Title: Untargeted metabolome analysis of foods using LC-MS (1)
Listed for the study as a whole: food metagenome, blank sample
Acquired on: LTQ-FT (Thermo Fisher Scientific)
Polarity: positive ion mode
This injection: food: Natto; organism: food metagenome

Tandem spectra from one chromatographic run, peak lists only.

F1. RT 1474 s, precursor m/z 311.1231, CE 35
<productMz>184.9633 266.7774 272.2429 293.1136</productMz>
<RelativeIntensity>2.64 6.92 2.38 100.00</RelativeIntensity>

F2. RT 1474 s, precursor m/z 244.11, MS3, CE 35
<productMz>130.0501 146.9475 198.1319 226.1474 227.1395</productMz>
<RelativeIntensity>10.14 100.00 2.30 8.07 96.88</RelativeIntensity>

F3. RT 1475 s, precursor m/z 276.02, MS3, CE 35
<productMz>137.9950 144.0968 168.0051 186.0743</productMz>
<RelativeIntensity>21.81 8.69 46.17 100.00</RelativeIntensity>

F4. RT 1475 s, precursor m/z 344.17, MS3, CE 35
<productMz>213.0464 231.0167 243.1999 326.1672</productMz>
<RelativeIntensity>31.13 32.71 7.42 100.00</RelativeIntensity>

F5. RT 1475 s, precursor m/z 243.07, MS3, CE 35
<productMz>86.0084 197.1746 215.1514</productMz>
<RelativeIntensity>2.62 2.16 100.00</RelativeIntensity>

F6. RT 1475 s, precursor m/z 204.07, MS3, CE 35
<productMz>169.0825 170.0951 186.0127 187.0973</productMz>
<RelativeIntensity>4.19 2.61 13.11 100.00</RelativeIntensity>

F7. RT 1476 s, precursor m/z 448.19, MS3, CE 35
<productMz>235.2581 263.2708 313.3251 325.2285 430.2241 431.2812</productMz>
<RelativeIntensity>2.48 2.73 23.96 2.81 3.85 100.00</RelativeIntensity>

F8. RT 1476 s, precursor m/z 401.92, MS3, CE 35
<productMz>244.1476 335.5204 336.2979 344.3700 384.5626 392.6958 393.3289 394.0096</productMz>
<RelativeIntensity>3.85 35.64 3.35 100.00 2.94 2.49 10.06 2.61</RelativeIntensity>

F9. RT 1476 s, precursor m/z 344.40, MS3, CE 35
<productMz>214.6312 326.8708 335.5091 336.2895</productMz>
<RelativeIntensity>2.16 6.89 100.00 11.35</RelativeIntensity>

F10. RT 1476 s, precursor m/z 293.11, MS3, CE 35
<productMz>182.0943 247.0733 275.0227</productMz>
<RelativeIntensity>23.65 100.00 29.00</RelativeIntensity>

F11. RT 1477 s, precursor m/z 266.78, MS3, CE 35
<productMz>195.6091 233.1609 234.2868 237.0756 254.1581 255.3112 261.1166</productMz>
<RelativeIntensity>8.25 100.00 6.08 11.98 14.48 9.56 6.02</RelativeIntensity>

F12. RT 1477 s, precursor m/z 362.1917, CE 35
<productMz>215.1573 243.0365 344.2781</productMz>
<RelativeIntensity>5.21 85.64 100.00</RelativeIntensity>

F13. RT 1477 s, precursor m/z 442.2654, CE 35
<productMz>227.0902 244.1231 277.1748</productMz>
<RelativeIntensity>2.01 100.00 2.03</RelativeIntensity>

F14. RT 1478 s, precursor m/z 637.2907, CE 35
<productMz>215.0841 243.0678 261.1800 344.2598 362.1620 376.3401 425.1487 490.2287 491.2832 601.3651 602.2786 603.4034 609.8517 618.3969 619.3439 620.4075 627.4388 628.4650</productMz>
<RelativeIntensity>2.64 10.61 2.66 14.47 100.00 2.76 5.36 4.76 2.63 2.93 5.46 2.71 2.67 12.72 25.46 4.05 2.19 4.19</RelativeIntensity>

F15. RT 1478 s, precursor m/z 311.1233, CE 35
<productMz>266.8575 272.2923 293.1328</productMz>
<RelativeIntensity>6.14 2.29 100.00</RelativeIntensity>

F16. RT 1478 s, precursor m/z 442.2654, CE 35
<productMz>244.1103 245.2112</productMz>
<RelativeIntensity>100.00 14.31</RelativeIntensity>

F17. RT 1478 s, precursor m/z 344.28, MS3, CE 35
<productMz>213.1017 231.0398 243.1808 326.2100</productMz>
<RelativeIntensity>22.73 28.27 4.50 100.00</RelativeIntensity>

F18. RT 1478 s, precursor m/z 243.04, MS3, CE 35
<productMz>85.9575 215.0702</productMz>
<RelativeIntensity>2.56 100.00</RelativeIntensity>

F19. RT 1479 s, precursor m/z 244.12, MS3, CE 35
<productMz>129.9490 146.9470 226.0728 227.1379</productMz>
<RelativeIntensity>14.60 94.92 10.93 100.00</RelativeIntensity>

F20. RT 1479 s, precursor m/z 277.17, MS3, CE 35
<productMz>126.2046 138.8843 167.9424 168.9729 186.1032 187.1252 188.2536</productMz>
<RelativeIntensity>7.85 18.24 24.00 65.28 29.44 100.00 13.24</RelativeIntensity>

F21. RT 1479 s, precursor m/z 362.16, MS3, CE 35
<productMz>215.1029 243.1158 344.2768</productMz>
<RelativeIntensity>3.07 67.63 100.00</RelativeIntensity>

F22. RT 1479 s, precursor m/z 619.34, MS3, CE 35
<productMz>225.4030 227.1703 244.1947 265.0059 358.1761 359.0609 463.4009 498.0573 521.7228 534.3408 550.1875 553.4182 575.5247 582.7220 585.1984 601.3603 602.2158 610.2269</productMz>
<RelativeIntensity>13.79 13.83 9.66 14.05 21.07 13.09 16.60 22.75 14.66 16.11 9.69 12.56 26.15 14.87 31.74 35.52 100.00 12.89</RelativeIntensity>

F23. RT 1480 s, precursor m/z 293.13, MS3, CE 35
<productMz>182.0204 247.0902 275.0399</productMz>
<RelativeIntensity>25.39 100.00 30.32</RelativeIntensity>

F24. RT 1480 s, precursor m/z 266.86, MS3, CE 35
<productMz>133.8005 141.9476 175.1143 192.0236 195.3241 233.1516 234.2309 255.2911</productMz>
<RelativeIntensity>3.32 2.75 6.16 4.31 3.28 100.00 18.63 3.46</RelativeIntensity>

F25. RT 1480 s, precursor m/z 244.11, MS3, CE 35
<productMz>130.0390 146.9213 198.0319 226.0583 227.0884</productMz>
<RelativeIntensity>13.12 100.00 2.47 8.58 90.72</RelativeIntensity>

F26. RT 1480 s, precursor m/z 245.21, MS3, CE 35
<productMz>69.7494 70.9504 130.0665 130.9719 146.8932 148.0334 210.1613 227.2520 228.1678</productMz>
<RelativeIntensity>3.93 2.52 3.31 9.87 40.62 45.80 3.12 19.74 100.00</RelativeIntensity>

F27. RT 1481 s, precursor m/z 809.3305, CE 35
<productMz>373.2388 380.1136 430.2532 527.3049 544.3845 545.3926 609.2740 626.3136 627.3297 643.4251 644.3871 662.4112 755.3257 773.4240 774.3149 790.4087 791.3946 792.4036</productMz>
<RelativeIntensity>19.24 6.63 8.67 7.02 14.25 44.80 4.94 7.01 6.80 8.07 21.01 12.16 6.11 14.94 5.99 16.32 100.00 11.05</RelativeIntensity>

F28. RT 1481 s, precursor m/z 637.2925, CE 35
<productMz>242.9877 262.0584 340.3063 341.1638 344.2191 358.1557 359.0817 362.2587 376.0745 425.3597 490.3979 491.3300 602.3182 603.2629 618.7513 619.5313 620.4644 628.4630</productMz>
<RelativeIntensity>12.07 3.19 3.11 3.07 15.84 4.61 3.18 100.00 7.43 5.56 4.65 7.49 7.02 7.74 13.27 30.00 18.21 5.37</RelativeIntensity>

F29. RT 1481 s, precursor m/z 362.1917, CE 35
<productMz>215.1642 243.0438 244.0428 326.1465 327.2305 344.1974 345.1953</productMz>
<RelativeIntensity>3.63 87.65 49.02 4.46 2.24 100.00 89.89</RelativeIntensity>

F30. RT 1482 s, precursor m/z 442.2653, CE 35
<productMz>244.1306 245.1930</productMz>
<RelativeIntensity>100.00 16.39</RelativeIntensity>

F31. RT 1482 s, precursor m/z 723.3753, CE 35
<productMz>215.0627 243.0435 344.2703 361.3436 362.2432 363.3421 447.1796 456.3044 507.2897 508.4378 600.5356 609.2560 669.3390 687.2852 696.4517 704.3035 705.4247 714.3387</productMz>
<RelativeIntensity>4.75 20.58 21.51 16.64 100.00 3.52 8.63 3.72 3.54 3.54 3.71 3.88 7.86 3.88 4.51 9.38 23.62 5.85</RelativeIntensity>

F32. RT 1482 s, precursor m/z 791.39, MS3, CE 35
<productMz>373.2443 380.1596 463.1826 491.3917 509.3515 527.2751 599.2120 609.3495 626.2951 627.3401 638.4124 644.3469 656.3608 729.3477 755.6438 756.4271 773.3932 774.4833</productMz>
<RelativeIntensity>10.03 12.11 8.12 10.30 16.82 8.16 18.68 23.63 30.32 21.13 10.86 62.79 21.12 10.47 23.17 10.41 100.00 35.99</RelativeIntensity>

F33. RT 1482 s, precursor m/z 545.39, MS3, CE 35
<productMz>224.0085 226.3584 252.0641 269.1797 363.2314 373.2755 380.1514 381.1579 398.1216 430.3599 473.9927 475.1866 492.2239 499.2374 509.2736 510.2575 527.2541 528.3011</productMz>
<RelativeIntensity>4.66 3.96 9.49 10.30 5.04 39.01 100.00 17.65 33.89 4.34 4.88 2.87 15.21 3.16 29.13 25.39 69.04 11.21</RelativeIntensity>

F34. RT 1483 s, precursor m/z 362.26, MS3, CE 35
<productMz>215.2004 243.0274 243.6606 344.1727</productMz>
<RelativeIntensity>2.83 78.17 5.94 100.00</RelativeIntensity>

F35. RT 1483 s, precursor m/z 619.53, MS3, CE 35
<productMz>226.5355 358.3263 359.3625 445.4822 473.1714 474.2172 488.4315 491.1697 498.3641 504.3561 505.4796 515.1729 548.4767 568.3008 585.1754 601.4258 602.3835 603.3992</productMz>
<RelativeIntensity>9.11 17.88 16.24 7.89 13.89 11.44 12.24 6.99 23.35 10.84 12.56 20.79 6.81 12.76 90.09 61.28 100.00 29.17</RelativeIntensity>

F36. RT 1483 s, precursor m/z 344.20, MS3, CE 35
<productMz>137.9960 213.1032 231.0618 243.3705 326.1666</productMz>
<RelativeIntensity>2.77 16.91 34.18 3.59 100.00</RelativeIntensity>

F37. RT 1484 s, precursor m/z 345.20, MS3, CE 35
<productMz>213.1343 214.1612 231.0838 232.0263 243.2464 244.1446 298.1974 299.2133 327.2118</productMz>
<RelativeIntensity>8.95 16.38 14.48 14.39 2.73 4.31 2.24 2.19 100.00</RelativeIntensity>

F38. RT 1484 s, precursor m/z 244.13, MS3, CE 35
<productMz>129.9562 146.9262 209.1055 226.2551 227.0559</productMz>
<RelativeIntensity>10.78 100.00 2.06 13.55 91.99</RelativeIntensity>

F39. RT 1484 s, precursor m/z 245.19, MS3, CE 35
<productMz>101.0233 130.1069 130.9492 147.0808 148.0767 227.0959 228.0654</productMz>
<RelativeIntensity>2.24 5.91 7.94 59.28 49.15 10.11 100.00</RelativeIntensity>

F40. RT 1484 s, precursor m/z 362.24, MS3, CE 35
<productMz>215.3044 243.0802 344.2795</productMz>
<RelativeIntensity>3.05 97.22 100.00</RelativeIntensity>

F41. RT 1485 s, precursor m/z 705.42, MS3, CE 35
<productMz>312.5738 423.6422 464.4744 473.3591 488.7413 525.3731 528.4783 558.7227 559.3859 569.4785 584.5086 585.3428 586.4908 593.4812 639.6310 661.6465 666.7369 669.2589</productMz>
<RelativeIntensity>18.93 41.60 51.95 28.83 71.09 30.44 44.46 38.72 60.74 29.15 49.44 37.82 75.98 44.46 51.66 96.19 100.00 96.24</RelativeIntensity>

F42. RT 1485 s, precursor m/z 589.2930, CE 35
<productMz>360.2768 361.2833 386.3684 441.2871 458.2683 459.2473 476.3177 530.2780 570.6104 571.4100 572.3694</productMz>
<RelativeIntensity>2.03 4.17 3.27 15.87 100.00 8.45 59.67 2.18 2.39 12.12 32.96</RelativeIntensity>

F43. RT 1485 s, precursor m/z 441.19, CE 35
<productMz>185.9157 244.2357 260.1899 276.1636 284.0444 327.2834 341.3348 369.4030 377.1825 380.3865 381.3711 405.2767 421.1922 422.3661 423.3264 424.3736 432.0249 432.9115</productMz>
<RelativeIntensity>3.39 6.93 2.28 100.00 5.99 2.89 4.53 4.14 3.24 4.59 2.38 8.94 3.41 17.57 17.16 2.58 6.82 4.99</RelativeIntensity>

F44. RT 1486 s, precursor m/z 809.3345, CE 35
<productMz>373.2180 380.1966 430.2507 527.2804 544.3239 545.2838 626.2430 627.2313 643.3967 644.3561 661.3510 662.3831 755.2380 773.4009 774.3134 790.4147 791.3812 792.4012</productMz>
<RelativeIntensity>20.78 7.60 11.90 9.43 15.65 38.48 10.88 9.40 7.24 21.72 8.95 9.01 5.59 16.44 11.25 33.45 100.00 14.95</RelativeIntensity>

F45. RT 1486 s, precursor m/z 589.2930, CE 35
<productMz>361.2639 386.4018 441.2055 442.3382 458.2482 459.2812 476.3163 477.2891 530.2882 571.3729 572.3796 573.4654</productMz>
<RelativeIntensity>6.88 2.12 13.94 3.71 100.00 28.34 53.32 12.44 2.56 7.14 30.98 8.11</RelativeIntensity>

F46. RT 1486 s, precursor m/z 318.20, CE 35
<productMz>185.0926 200.9831 204.2374 205.1178 213.0959 223.2003 228.9908 244.2914 283.0480 300.2419 303.2866 308.6890 309.3714 311.8413</productMz>
<RelativeIntensity>7.24 2.29 2.17 19.41 100.00 2.94 24.41 2.14 2.21 39.50 3.36 6.12 9.81 2.27</RelativeIntensity>

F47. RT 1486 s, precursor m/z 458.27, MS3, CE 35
<productMz>227.1334 241.1884 269.1654 284.1968 286.2172 325.3040 326.2165 343.3224 344.6364 360.3354 369.2702 386.3378 399.3089 413.3109 423.3636 441.2059</productMz>
<RelativeIntensity>2.36 7.48 12.81 2.33 12.83 3.83 4.46 15.88 4.76 23.45 20.35 91.70 7.39 2.02 2.46 100.00</RelativeIntensity>

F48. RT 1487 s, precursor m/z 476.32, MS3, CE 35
<productMz>227.1582 241.1474 269.0070 286.1692 325.2689 326.2767 343.3282 344.2880 360.6636 361.3568 369.3125 386.3397 417.2840 441.3385 442.2642 458.3618 459.3379</productMz>
<RelativeIntensity>3.21 7.01 11.62 8.91 3.42 7.82 11.88 5.79 2.58 30.40 2.91 2.10 6.65 9.52 2.61 17.87 100.00</RelativeIntensity>

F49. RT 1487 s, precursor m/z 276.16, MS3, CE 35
<productMz>125.9511 137.9725 144.0105 167.9604 185.9568</productMz>
<RelativeIntensity>4.28 15.36 2.85 32.13 100.00</RelativeIntensity>

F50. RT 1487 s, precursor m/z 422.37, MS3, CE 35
<productMz>152.5143 168.1021 247.2828 250.3939 266.2125 308.4840 325.3651 328.8471 333.2059 360.1996 361.2108 362.3848 377.4421 380.4097 395.1983 400.5536 404.4247 405.0951</productMz>
<RelativeIntensity>15.19 16.20 18.59 20.07 40.01 20.76 17.91 37.28 39.84 25.42 14.64 54.39 60.16 100.00 19.36 45.92 26.98 32.50</RelativeIntensity>

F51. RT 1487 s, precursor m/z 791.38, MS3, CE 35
<productMz>356.2332 373.2394 380.2911 509.3809 527.1914 581.3401 599.3172 609.2059 626.3290 627.3455 638.3054 644.4476 656.3916 738.4490 755.5558 756.3453 773.4754 774.4299</productMz>
<RelativeIntensity>9.17 20.21 13.72 9.20 12.35 9.01 13.59 26.49 45.56 32.30 11.67 55.52 20.98 7.70 9.67 14.83 100.00 27.03</RelativeIntensity>

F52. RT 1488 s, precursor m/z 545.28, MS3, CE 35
<productMz>224.0083 251.9352 269.2076 351.9729 363.1058 373.2667 374.1932 380.1508 381.3549 397.4695 398.2876 416.3557 464.9628 492.3488 509.3503 510.4120 527.3340 528.2288</productMz>
<RelativeIntensity>7.32 31.27 18.63 7.09 7.21 64.89 11.82 93.60 48.83 30.00 100.00 12.93 8.01 22.51 44.04 42.63 88.53 22.08</RelativeIntensity>

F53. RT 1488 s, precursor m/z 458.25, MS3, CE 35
<productMz>157.0516 226.9321 241.1223 269.1285 286.2812 326.2523 343.2176 360.3590 369.3511 386.2853 387.3441 398.4543 399.2887 440.5554 441.3077 442.2456</productMz>
<RelativeIntensity>3.15 2.37 9.13 6.77 15.65 4.57 19.54 30.71 18.53 100.00 2.33 2.42 9.27 11.07 84.42 7.67</RelativeIntensity>

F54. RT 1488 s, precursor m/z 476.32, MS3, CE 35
<productMz>227.0147 241.2505 269.0424 286.3489 325.1213 326.2652 343.2419 344.2448 361.3192 417.3720 441.3315 442.2638 458.2940 459.2977 460.3004</productMz>
<RelativeIntensity>2.33 6.00 6.23 4.99 2.05 6.09 11.92 9.58 23.67 3.86 6.03 2.07 22.02 100.00 14.27</RelativeIntensity>

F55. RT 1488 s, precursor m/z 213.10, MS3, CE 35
<productMz>185.1309</productMz>
<RelativeIntensity>100.00</RelativeIntensity>

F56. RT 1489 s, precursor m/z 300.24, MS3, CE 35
<productMz>156.3016 185.0624 187.0954 200.9748 208.2995 212.4434 229.2258 230.3298 231.6171 253.2564 281.9333 283.2643</productMz>
<RelativeIntensity>7.53 7.34 29.61 4.03 7.97 7.15 100.00 4.03 7.17 3.38 8.03 12.18</RelativeIntensity>

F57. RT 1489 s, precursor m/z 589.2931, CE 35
<productMz>286.2191 360.2583 361.2379 386.2712 441.2542 458.2698 459.3698 476.2988 530.3716 571.4091 572.3948</productMz>
<RelativeIntensity>2.73 2.53 5.48 3.34 16.93 100.00 9.05 61.38 2.23 9.88 35.35</RelativeIntensity>

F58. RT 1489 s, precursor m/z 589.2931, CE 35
<productMz>361.2787 386.4072 441.2128 442.3209 458.2858 459.3067 476.3159 477.2723 530.3546 571.3632 572.3795 573.3583</productMz>
<RelativeIntensity>6.30 2.55 14.47 3.84 100.00 30.27 59.52 15.47 2.10 6.41 36.52 9.49</RelativeIntensity>

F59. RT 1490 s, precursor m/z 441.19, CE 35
<productMz>186.1329 238.8123 244.1866 270.0931 276.1452 284.1722 326.2528 341.2509 343.1881 369.2974 380.2652 405.2731 406.3009 422.3441 423.2905 424.3835 431.4502 432.2990</productMz>
<RelativeIntensity>7.44 4.66 17.27 5.44 100.00 4.37 4.27 9.09 4.27 12.89 11.68 10.63 4.67 43.12 34.30 4.51 12.31 18.37</RelativeIntensity>

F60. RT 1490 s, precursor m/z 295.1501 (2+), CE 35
<productMz>132.0238 254.2445 263.1531 272.1652 277.1402 286.0664 458.3774</productMz>
<RelativeIntensity>6.71 2.57 9.30 26.29 13.62 83.40 100.00</RelativeIntensity>

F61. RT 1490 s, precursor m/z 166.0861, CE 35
<productMz>120.0236 148.9159</productMz>
<RelativeIntensity>100.00 9.10</RelativeIntensity>

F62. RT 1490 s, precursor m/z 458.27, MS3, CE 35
<productMz>157.1691 241.1931 269.1417 286.2298 326.3017 343.2824 360.3170 369.2982 370.1550 386.2916 399.2440 423.1802 440.5292 441.3609</productMz>
<RelativeIntensity>2.47 8.46 6.33 16.46 2.73 21.15 23.05 29.66 2.23 96.19 6.60 4.15 7.79 100.00</RelativeIntensity>

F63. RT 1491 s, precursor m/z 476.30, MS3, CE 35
<productMz>226.2014 226.9389 241.1624 269.0734 286.1450 302.1836 315.2819 320.1406 325.2498 326.3041 343.2136 344.2130 360.2797 361.3421 417.2277 441.3401 458.3576 459.2891</productMz>
<RelativeIntensity>2.11 2.73 6.07 7.86 8.64 2.64 2.03 2.72 6.36 4.84 11.68 12.98 2.91 29.91 4.94 8.23 19.35 100.00</RelativeIntensity>

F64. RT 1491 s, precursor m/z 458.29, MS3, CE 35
<productMz>156.9857 227.0362 241.1388 269.0970 286.2269 326.2705 343.3085 344.2984 360.3605 369.3336 370.3867 386.2376 387.4030 399.2085 423.2554 440.2383 441.3264 442.3729</productMz>
<RelativeIntensity>3.57 3.28 6.76 9.58 17.44 4.94 18.79 3.15 31.27 26.61 4.43 92.24 8.57 9.17 3.73 7.15 100.00 9.17</RelativeIntensity>

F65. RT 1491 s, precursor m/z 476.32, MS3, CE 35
<productMz>241.2531 269.1563 286.2378 326.2932 343.2413 344.4214 360.3016 361.3544 362.3581 417.3153 441.3514 458.2878 459.2990 460.2287</productMz>
<RelativeIntensity>7.26 6.25 6.51 5.55 8.02 5.10 2.28 18.23 2.10 4.48 7.97 19.89 100.00 15.33</RelativeIntensity>

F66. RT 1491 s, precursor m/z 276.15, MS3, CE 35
<productMz>125.9503 138.0735 144.0034 167.9000 186.0339</productMz>
<RelativeIntensity>3.21 8.14 6.00 63.28 100.00</RelativeIntensity>

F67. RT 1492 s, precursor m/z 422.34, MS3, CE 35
<productMz>211.2232 239.9679 241.2365 255.3455 263.0969 266.1993 279.2252 290.0269 345.2480 362.4481 376.8837 378.3275 380.4451 387.8026 389.3385 400.5047 404.7595 405.4496</productMz>
<RelativeIntensity>12.21 23.61 40.31 23.85 21.24 77.05 23.21 21.56 8.26 15.55 7.53 18.91 100.00 7.53 19.64 21.68 57.28 28.93</RelativeIntensity>

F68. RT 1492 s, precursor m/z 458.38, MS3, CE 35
<productMz>227.0919 241.2319 269.1671 286.2223 326.1992 327.2465 343.2863 360.3524 369.2804 386.2943 399.2977 423.3666 430.4831 440.2780 441.2665</productMz>
<RelativeIntensity>2.37 5.77 6.21 10.31 2.70 2.68 14.36 28.71 26.42 100.00 9.81 3.03 2.72 5.75 94.04</RelativeIntensity>

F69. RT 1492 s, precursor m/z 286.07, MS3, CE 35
<productMz>208.1615 226.1092 227.1327 240.1244 251.0264 254.2655 263.2155 268.1142 269.1685 272.1808 277.1282</productMz>
<RelativeIntensity>3.39 2.95 5.49 2.15 2.89 17.65 58.84 12.34 6.98 19.67 100.00</RelativeIntensity>

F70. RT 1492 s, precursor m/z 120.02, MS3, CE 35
<productMz>92.9629 103.0299</productMz>
<RelativeIntensity>100.00 29.91</RelativeIntensity>

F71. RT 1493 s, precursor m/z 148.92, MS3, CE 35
<productMz>107.0406 130.9769</productMz>
<RelativeIntensity>4.05 100.00</RelativeIntensity>

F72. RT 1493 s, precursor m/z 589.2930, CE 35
<productMz>286.2084 361.3527 386.2734 441.1711 458.2733 459.2754 476.3170 571.5787 572.4151</productMz>
<RelativeIntensity>2.05 5.23 2.23 13.56 100.00 9.03 59.52 11.98 31.01</RelativeIntensity>

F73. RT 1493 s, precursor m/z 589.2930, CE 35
<productMz>286.2402 360.3217 361.3187 386.3231 441.2759 442.3745 458.2862 459.3798 476.3190 477.3323 530.2729 571.3936 572.3907 573.3896</productMz>
<RelativeIntensity>2.22 3.12 4.76 2.36 12.65 2.45 100.00 24.84 53.42 12.57 2.56 7.33 29.37 9.26</RelativeIntensity>

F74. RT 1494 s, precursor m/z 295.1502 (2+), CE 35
<productMz>132.0506 254.2380 263.1314 272.1530 277.2034 286.0840 458.2928</productMz>
<RelativeIntensity>7.00 2.84 7.64 27.51 13.21 89.79 100.00</RelativeIntensity>
